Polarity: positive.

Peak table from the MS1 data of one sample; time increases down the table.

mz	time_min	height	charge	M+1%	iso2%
112.959	3.22	1.1e1	-	-	-
159.091	3.23	2.3e1	-	-	-
111.987	3.23	1.6e1	-	-	-
132.080	3.23	9.1e0	-	-	-
593.198	3.24	4.3e1	-	-	-
406.135	3.25	3.7e1	-	-	-
483.045	3.25	2.5e1	-	-	-
165.059	3.25	1.7e1	-	-	-
411.089	3.26	3.8e1	-	-	-
111.024	3.26	2.0e1	-	-	-
308.170	3.26	1.1e1	-	-	-
114.970	3.27	1.2e1	-	-	-
115.964	3.29	9.1e0	-	-	-
111.019	3.30	2.8e1	-	-	-
145.937	3.30	1.4e1	-	-	-
145.928	3.31	1.2e1	-	-	-
158.003	3.32	1.8e1	-	-	-
494.164	3.32	1.7e1	-	-	-
112.961	3.34	1.5e1	-	-	-
139.026	3.35	9.1e0	-	-	-
265.156	3.37	3.8e1	-	-	-
757.232	3.37	1.1e1	-	-	-
581.141	3.39	2.2e1	-	-	-
114.971	3.41	1.0e1	-	-	-
171.993	3.41	8.1e0	-	-	-
111.985	3.45	1.5e1	-	-	-
112.960	3.46	1.3e1	-	-	-
147.045	3.47	3.1e1	-	-	-
139.022	3.47	9.1e0	-	-	-
787.230	3.48	2.7e1	-	-	-
110.019	3.48	1.1e1	-	-	-
114.977	3.48	9.1e0	-	-	-
128.953	3.48	4.9e1	-	-	-
141.961	3.49	4.0e1	-	-	-
143.960	3.50	8.5e0	-	-	-
145.935	3.51	1.3e1	-	-	-
114.972	3.53	1.4e1	-	-	-
141.962	3.53	3.7e1	-	-	-
611.161	3.53	3.3e1	-	-	-
112.017	3.53	1.1e1	-	-	-
436.170	3.56	1.8e1	-	-	-
145.931	3.57	1.4e1	-	-	-
102.092	3.57	9.9e0	-	-	-
117.938	3.57	9.2e0	-	-	-
594.798	3.58	1.0e1	-	-	-
139.022	3.58	9.1e0	-	-	-
438.191	3.59	2.8e1	-	-	-
130.008	3.59	8.3e0	-	-	-
102.016	3.59	9.1e0	-	-	-
154.994	3.60	1.1e1	-	-	-
156.967	3.61	1.2e1	-	-	-
694.087	3.62	2.3e1	-	-	-
681.067	3.62	2.2e1	-	-	-
680.066	3.62	1.6e1	-	-	-
597.147	3.62	1.4e1	-	-	-
579.133	3.63	4.1e1	-	-	-
141.958	3.63	2.9e1	-	-	-
154.991	3.64	1.1e1	-	-	-
114.971	3.66	1.1e1	-	-	-
391.093	3.67	1.8e1	-	-	-
295.167	3.68	2.0e1	-	-	-
391.100	3.68	1.9e1	-	-	-
169.978	3.68	1.0e1	-	-	-
368.103	3.68	9.2e0	-	-	-
449.110	3.69	3.0e1	-	-	-
727.207	3.69	2.2e1	1	32	-
112.013	3.70	1.5e1	-	-	-
112.957	3.70	1.2e1	-	-	-
406.170	3.70	2.4e1	-	-	-
145.931	3.70	1.3e1	-	-	-
468.113	3.70	1.0e1	-	-	-
773.196	3.72	1.4e1	-	-	-
147.045	3.72	1.4e1	-	-	-
171.997	3.74	1.0e1	-	-	-
459.290	3.74	9.1e0	-	-	-
111.983	3.75	1.7e1	-	-	-
186.961	3.76	3.2e1	-	-	-
158.006	3.78	1.4e1	-	-	-
408.178	3.79	3.9e1	-	-	-
338.542	3.81	2.1e1	-	-	-
680.069	3.81	4.9e1	-	-	-
608.599	3.81	4.4e1	-	-	-
924.635	3.81	2.9e1	-	-	-
339.054	3.81	1.7e1	-	-	-
683.079	3.81	1.6e1	-	-	-
597.149	3.82	4.9e1	-	-	-
318.036	3.82	1.6e1	-	-	-
647.144	3.82	9.1e0	-	-	-
632.056	3.82	9.0e0	-	-	-
339.545	3.84	1.3e1	-	-	-
727.200	3.85	3.1e1	-	-	-
388.258	3.85	2.0e1	-	-	-
207.076	3.85	1.0e1	-	-	-
110.017	3.86	9.1e0	-	-	-
409.186	3.87	4.3e1	-	-	-
564.154	3.89	2.1e1	-	-	-
341.142	3.89	1.8e1	-	-	-
407.166	3.89	1.7e1	-	-	-
112.015	3.89	1.6e1	-	-	-
619.081	3.90	2.9e1	-	-	-
1146.329	3.90	1.5e1	-	-	-
567.805	3.91	1.9e1	-	-	-
618.070	3.92	2.4e1	-	-	-
723.093	3.93	4.7e1	-	-	-
209.159	3.93	4.1e1	-	-	-
450.105	3.94	3.4e1	-	-	-
1243.304	3.94	3.0e1	-	-	-
627.158	3.94	2.6e1	-	-	-
333.033	3.94	2.1e1	-	-	-
1221.323	3.95	4.7e1	-	-	-
609.143	3.95	4.6e1	-	-	-
141.964	3.95	2.5e1	-	-	-
385.137	3.95	1.8e1	-	-	-
787.210	3.97	2.4e1	-	-	-
112.957	3.97	9.1e0	-	-	-
111.981	3.98	1.4e1	-	-	-
215.123	3.98	1.2e1	-	-	-
115.965	4.00	1.4e1	-	-	-
291.169	4.01	2.8e1	-	-	-
169.978	4.02	9.1e0	-	-	-
582.148	4.03	2.7e1	-	-	-
145.929	4.03	1.4e1	-	-	-
337.054	4.04	4.7e1	-	-	-
139.026	4.04	9.1e0	-	-	-
130.969	4.05	4.5e1	-	-	-
432.281	4.05	2.8e1	-	-	-
661.300	4.05	9.7e0	-	-	-
111.986	4.06	1.4e1	-	-	-
416.225	4.07	1.3e1	-	-	-
330.543	4.08	2.8e1	-	-	-
158.004	4.08	1.1e1	-	-	-
597.152	4.08	1.0e1	-	-	-
603.105	4.08	2.6e1	-	-	-
452.236	4.08	1.4e1	-	-	-
549.151	4.09	2.2e1	-	-	-
732.063	4.11	2.0e1	-	-	-
727.210	4.12	3.5e1	-	-	-
434.008	4.13	4.4e1	-	-	-
293.069	4.13	2.4e1	-	-	-
610.260	4.13	1.2e1	-	-	-
431.088	4.14	3.6e1	-	-	-
157.999	4.14	1.1e1	-	-	-
159.102	4.15	1.8e1	-	-	-
110.021	4.15	9.1e0	-	-	-
141.959	4.16	3.7e1	-	-	-
115.966	4.16	1.2e1	-	-	-
618.061	4.18	4.8e1	2	38	-
664.063	4.19	3.0e1	-	-	-
311.031	4.19	9.1e0	-	-	-
593.128	4.19	1.8e1	-	-	-
567.364	4.20	2.1e1	-	-	-
330.555	4.20	1.5e1	-	-	-
159.104	4.22	1.8e1	-	-	-
181.050	4.23	2.5e1	-	-	-
476.312	4.23	2.3e1	-	-	-
177.057	4.23	1.4e1	-	-	-
607.109	4.23	9.1e0	-	-	-
143.960	4.24	1.0e1	-	-	-
611.158	4.25	3.2e1	-	-	-
757.213	4.26	1.2e1	1	42	-
452.215	4.26	8.1e0	-	-	-
237.187	4.27	5.0e1	-	-	-
139.027	4.27	1.0e1	-	-	-
128.953	4.28	4.9e1	-	-	-
110.017	4.30	1.3e1	-	-	-
653.080	4.30	9.1e0	-	-	-
552.306	4.32	1.6e1	-	-	-
169.981	4.36	1.4e1	-	-	-
186.957	4.37	4.2e1	-	-	-
112.959	4.37	1.2e1	-	-	-
239.132	4.38	2.2e1	-	-	-
741.192	4.39	2.0e1	-	-	-
115.963	4.40	1.1e1	-	-	-
105.036	4.41	2.6e1	-	-	-
566.160	4.41	2.6e1	-	-	-
756.186	4.41	4.3e1	-	-	-
780.184	4.41	4.1e1	-	-	-
812.124	4.41	2.5e1	-	-	-
799.158	4.41	1.5e1	-	-	-
171.993	4.41	1.2e1	-	-	-
761.609	4.42	9.9e0	-	-	-
1302.260	4.44	4.8e1	1	66	45
841.124	4.44	4.6e1	-	-	-
801.185	4.44	3.4e1	-	-	-
1465.309	4.44	2.1e1	-	-	-
517.030	4.44	1.1e1	-	-	-
819.204	4.45	3.3e1	-	-	-
373.241	4.45	1.6e1	-	-	-
652.122	4.45	1.5e1	-	-	-
677.073	4.45	9.3e0	-	-	-
139.025	4.46	1.1e1	-	-	-
112.957	4.47	1.0e1	-	-	-
158.002	4.48	1.3e1	-	-	-
141.961	4.49	4.3e1	-	-	-
737.404	4.49	1.7e1	-	-	-
611.170	4.50	2.3e1	-	-	-
611.153	4.51	2.4e1	-	-	-
114.969	4.51	1.0e1	-	-	-
374.230	4.52	1.8e1	-	-	-
801.225	4.52	3.4e1	-	-	-
772.205	4.53	1.3e1	-	-	-
159.974	4.53	1.1e1	-	-	-
715.140	4.54	3.2e1	-	-	-
596.174	4.54	2.6e1	-	-	-
201.124	4.54	1.0e1	-	-	-
186.958	4.55	3.3e1	-	-	-
565.148	4.55	3.1e1	-	-	-
145.935	4.55	1.7e1	-	-	-
653.122	4.56	3.2e1	-	-	-
128.952	4.57	5.0e1	-	-	-
171.996	4.57	1.5e1	-	-	-
503.117	4.57	1.1e1	-	-	-
115.965	4.58	1.6e1	-	-	-
158.002	4.58	1.3e1	-	-	-
579.174	4.58	1.5e1	-	-	-
112.960	4.58	1.4e1	-	-	-
102.090	4.58	1.0e1	-	-	-
455.093	4.58	9.2e0	-	-	-
577.157	4.60	2.0e1	-	-	-
609.184	4.60	1.8e1	-	-	-
112.015	4.60	1.3e1	-	-	-
154.995	4.60	1.3e1	-	-	-
461.765	4.63	1.2e1	-	-	-
114.970	4.63	1.1e1	-	-	-
156.974	4.63	8.1e0	-	-	-
324.120	4.66	1.3e1	-	-	-
137.061	4.67	1.8e1	-	-	-
369.122	4.67	1.7e1	-	-	-
669.163	4.68	4.4e1	-	-	-
594.146	4.68	1.7e1	-	-	-
100.507	4.68	1.3e1	-	-	-
609.192	4.68	1.8e1	-	-	-
110.017	4.68	1.5e1	-	-	-
139.025	4.68	1.2e1	-	-	-
112.020	4.69	1.1e1	-	-	-
141.961	4.70	3.6e1	-	-	-
331.155	4.71	4.1e1	-	-	-
595.164	4.71	3.2e1	-	-	-
289.987	4.71	2.2e1	-	-	-
596.154	4.72	1.4e1	-	-	-
159.966	4.73	1.3e1	-	-	-
145.931	4.74	1.4e1	-	-	-
102.092	4.74	9.9e0	-	-	-
117.956	4.75	8.2e0	-	-	-
450.112	4.76	2.6e1	-	-	-
156.968	4.76	1.3e1	-	-	-
112.957	4.76	9.1e0	-	-	-
112.016	4.78	2.2e1	-	-	-
625.181	4.78	1.0e1	-	-	-
102.089	4.78	8.1e0	-	-	-
114.971	4.79	1.3e1	-	-	-
577.162	4.80	2.8e1	-	-	-
758.352	4.84	1.5e1	-	-	-
115.967	4.84	1.0e1	-	-	-
429.072	4.85	1.7e1	-	-	-
900.150	4.86	1.1e1	-	-	-
102.013	4.86	9.4e0	-	-	-
375.003	4.87	3.8e1	-	-	-
1596.365	4.87	1.8e1	-	-	-
148.048	4.87	1.6e1	-	-	-
1572.438	4.87	1.0e1	-	-	-
1595.335	4.88	3.0e1	-	-	-
1624.371	4.88	2.0e1	-	-	-
797.659	4.88	1.9e1	2	126	-
813.162	4.88	1.8e1	-	-	-
112.961	4.88	1.0e1	-	-	-
1256.247	4.88	9.1e0	-	-	-
772.454	4.90	2.2e1	-	-	-
649.079	4.90	2.1e1	-	-	-
169.981	4.90	1.5e1	-	-	-
479.104	4.90	1.2e1	-	-	-
923.099	4.90	9.6e0	-	-	-
413.567	4.90	9.1e0	-	-	-
413.060	4.90	2.3e1	-	-	-
677.170	4.92	3.5e1	-	-	-
625.178	4.92	2.2e1	-	-	-
100.507	4.92	1.2e1	-	-	-
186.958	4.93	3.2e1	-	-	-
385.124	4.94	2.6e1	-	-	-
273.170	4.96	2.2e1	-	-	-
207.068	4.96	2.2e1	-	-	-
111.982	4.96	1.8e1	-	-	-
186.955	4.97	4.3e1	-	-	-
567.164	4.97	2.0e1	-	-	-
581.151	4.97	1.2e1	-	-	-
401.156	4.98	9.1e0	-	-	-
112.960	4.99	1.6e1	-	-	-
579.176	4.99	1.2e1	-	-	-
208.945	5.01	9.1e0	-	-	-
128.953	5.02	4.9e1	-	-	-
141.963	5.02	4.3e1	-	-	-
578.167	5.02	1.4e1	-	-	-
154.996	5.02	1.1e1	-	-	-
145.932	5.03	1.5e1	-	-	-
114.968	5.03	1.2e1	-	-	-
662.191	5.04	1.0e1	-	-	-
661.178	5.05	2.4e1	-	-	-
169.978	5.05	1.6e1	-	-	-
569.312	5.06	2.7e1	-	-	-
701.176	5.06	1.7e1	-	-	-
655.177	5.07	3.1e1	1	32	-
159.966	5.07	1.4e1	-	-	-
102.090	5.10	8.1e0	-	-	-
186.955	5.11	3.1e1	-	-	-
111.984	5.11	2.5e1	-	-	-
171.993	5.11	1.6e1	-	-	-
114.968	5.11	1.5e1	-	-	-
154.994	5.12	1.2e1	-	-	-
115.965	5.13	2.0e1	-	-	-
158.006	5.13	1.7e1	-	-	-
787.210	5.15	2.7e1	-	-	-
595.161	5.15	2.3e1	-	-	-
594.274	5.16	2.0e1	-	-	-
112.015	5.17	1.7e1	-	-	-
114.975	5.17	1.3e1	-	-	-
159.965	5.17	1.1e1	-	-	-
773.231	5.18	3.2e1	-	-	-
601.172	5.21	1.0e1	-	-	-
102.014	5.21	8.4e0	-	-	-
186.960	5.22	3.7e1	-	-	-
503.189	5.22	3.0e1	-	-	-
171.991	5.24	1.0e1	-	-	-
115.962	5.25	1.4e1	-	-	-
112.962	5.25	1.3e1	-	-	-
354.094	5.26	3.0e1	-	-	-
891.184	5.27	4.2e1	-	-	-
858.203	5.27	1.7e1	-	-	-
452.006	5.27	1.2e1	-	-	-
771.200	5.30	2.0e1	-	-	-
145.934	5.30	1.2e1	-	-	-
592.053	5.31	4.8e1	1	38	-
633.079	5.32	2.7e1	-	-	-
605.087	5.32	1.1e1	-	-	-
111.988	5.34	2.3e1	-	-	-
590.069	5.34	1.2e1	-	-	-
159.964	5.34	9.6e0	-	-	-
845.209	5.35	3.6e1	-	-	-
169.978	5.35	1.3e1	-	-	-
115.963	5.36	2.0e1	-	-	-
469.045	5.36	1.1e1	-	-	-
133.102	5.37	2.5e1	-	-	-
195.137	5.37	1.7e1	-	-	-
139.989	5.37	1.3e1	-	-	-
145.928	5.38	1.6e1	-	-	-
520.233	5.39	1.8e1	-	-	-
185.115	5.39	1.8e1	-	-	-
112.956	5.39	1.0e1	-	-	-
171.994	5.41	1.3e1	-	-	-
154.994	5.42	1.2e1	-	-	-
241.886	5.47	1.1e1	-	-	-
236.945	5.47	1.0e1	-	-	-
719.213	5.48	2.4e1	-	-	-
491.117	5.48	1.6e1	-	-	-
186.958	5.49	3.9e1	-	-	-
169.979	5.49	1.4e1	-	-	-
741.195	5.49	1.1e1	-	-	-
744.207	5.50	3.9e1	-	-	-
145.932	5.50	1.0e1	-	-	-
744.219	5.51	4.3e1	-	-	-
112.017	5.53	2.4e1	-	-	-
515.111	5.54	1.7e1	-	-	-
171.991	5.54	1.2e1	-	-	-
331.083	5.55	3.5e1	-	-	-
111.984	5.55	2.1e1	-	-	-
158.007	5.56	1.3e1	-	-	-
156.968	5.56	9.9e0	-	-	-
241.886	5.56	9.1e0	-	-	-
835.266	5.56	2.8e1	1	32	-
171.997	5.56	1.4e1	-	-	-
801.213	5.57	3.4e1	-	-	-
715.186	5.58	1.7e1	-	-	-
111.979	5.59	2.3e1	-	-	-
595.299	5.60	1.2e1	-	-	-
149.953	5.61	9.6e0	-	-	-
140.997	5.61	8.1e0	-	-	-
110.018	5.62	1.8e1	-	-	-
719.215	5.64	4.2e1	-	-	-
141.960	5.67	4.6e1	-	-	-
114.974	5.67	1.3e1	-	-	-
171.997	5.67	1.3e1	-	-	-
143.960	5.67	1.2e1	-	-	-
159.961	5.67	1.1e1	-	-	-
128.951	5.68	4.9e1	-	-	-
117.962	5.68	9.3e0	-	-	-
145.935	5.69	1.4e1	-	-	-
130.010	5.69	1.0e1	-	-	-
115.967	5.71	1.7e1	-	-	-
567.170	5.72	3.6e1	-	-	-
659.164	5.72	2.8e1	-	-	-
154.995	5.72	1.6e1	-	-	-
285.169	5.73	1.7e1	-	-	-
771.222	5.74	3.6e1	-	-	-
111.985	5.74	2.7e1	-	-	-
158.006	5.74	1.4e1	-	-	-
771.206	5.76	3.5e1	-	-	-
171.998	5.76	1.8e1	-	-	-
773.242	5.76	1.1e1	-	-	-
154.990	5.79	1.2e1	-	-	-
114.970	5.79	1.1e1	-	-	-
184.981	5.80	9.0e0	-	-	-
